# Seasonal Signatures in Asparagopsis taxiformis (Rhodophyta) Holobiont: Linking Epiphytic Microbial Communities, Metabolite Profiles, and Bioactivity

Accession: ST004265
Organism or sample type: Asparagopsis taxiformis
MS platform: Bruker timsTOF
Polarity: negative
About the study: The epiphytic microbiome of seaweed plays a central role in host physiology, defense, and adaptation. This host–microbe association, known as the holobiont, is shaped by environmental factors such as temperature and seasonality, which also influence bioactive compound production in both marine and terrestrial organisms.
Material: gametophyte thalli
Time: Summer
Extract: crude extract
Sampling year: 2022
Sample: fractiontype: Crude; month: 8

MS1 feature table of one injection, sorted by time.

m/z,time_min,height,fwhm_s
296.742,2.13,1.5e3,29
248.756,2.14,3.7e3,65
218.921,2.14,2.5e3,27
216.923,2.16,2.5e3,31
116.951,2.19,1.2e3,6
254.750,2.25,3.6e3,62
356.719,2.25,2.3e3,57
202.867,2.25,1.8e3,41
354.721,2.30,2.3e3,50
204.865,2.37,3.2e3,49
324.728,2.37,2.8e3,53
358.716,2.37,1.1e3,24
166.931,2.38,1.4e3,4
294.744,2.43,1.4e3,32
218.872,2.43,1.2e3,5
172.884,2.45,1.2e3,6
196.873,2.50,1.3e3,21
296.743,2.55,1.1e3,8
116.951,2.61,1.3e3,11
162.912,2.73,1.3e3,14
214.835,3.07,1.1e3,7
176.936,3.10,2.7e3,166
194.906,3.38,1.1e3,14
250.813,3.48,2.1e3,70
400.868,3.48,1.6e3,20
248.815,3.57,2.7e3,76
246.817,3.57,1.4e3,27
198.870,3.58,3.0e3,29
138.936,3.69,2.8e3,31
140.933,3.72,2.0e3,36
144.975,3.77,1.2e3,6
246.929,3.79,2.2e3,68
116.951,3.82,1.7e3,22
288.887,3.88,2.0e3,160
194.906,3.88,1.4e3,22
328.880,3.89,3.4e3,112
394.851,4.03,2.7e3,118
194.906,4.05,1.3e3,15
116.951,4.06,1.4e3,18
156.943,4.12,1.8e3,210
140.933,4.13,1.6e3,19
306.898,4.17,1.3e3,14
434.844,4.20,1.7e3,89
420.187,4.31,2.8e3,7
500.816,4.31,1.4e3,43
312.005,4.34,1.3e3,14
279.072,4.47,1.6e3,14
235.082,4.50,2.6e3,21
288.768,4.54,1.9e3,15
248.756,4.65,1.3e3,5
288.809,4.68,1.6e3,50
244.907,4.72,1.4e3,7
170.845,4.73,1.2e3,21
310.878,4.75,1.3e3,18
182.989,4.77,1.8e3,12
242.176,4.80,3.4e3,10
162.981,4.93,1.5e3,8
456.626,4.95,1.6e3,5
292.795,4.97,2.5e3,10
268.002,4.97,1.8e3,6
248.756,4.99,3.0e3,26
418.720,5.01,3.7e3,9
254.750,5.01,2.9e3,30
462.670,5.06,3.2e3,8
454.677,5.06,3.1e3,8
182.989,5.08,1.4e3,33
385.138,5.10,1.5e3,5
170.845,5.12,1.2e3,9
461.158,5.12,1.2e3,4
473.093,5.14,1.6e3,4
350.871,5.14,1.2e3,19
380.715,5.14,1.1e3,8
332.719,5.16,2.1e3,41
353.113,5.16,2.0e3,7
407.120,5.16,1.8e3,7
138.940,5.17,3.0e3,9
286.740,5.17,2.1e3,21
126.922,5.17,2.1e3,8
209.085,5.17,1.8e3,5
140.938,5.19,3.1e3,9
299.045,5.19,1.9e3,24
174.841,5.19,1.3e3,18
124.924,5.21,1.7e3,6
138.875,5.21,1.4e3,9
358.739,5.22,3.5e3,8
500.581,5.22,2.3e3,8
346.738,5.22,1.5e3,8
414.679,5.24,3.5e3,7
412.681,5.24,2.4e3,7
416.676,5.24,2.1e3,6
196.062,5.26,3.1e3,18
348.737,5.26,1.3e3,6
140.920,5.26,1.2e3,8
502.579,5.28,3.6e3,15
229.145,5.28,2.2e3,4
506.575,5.28,1.6e3,10
196.044,5.28,1.6e3,7
241.075,5.28,1.5e3,20
478.619,5.29,2.6e3,6
434.629,5.29,2.3e3,6
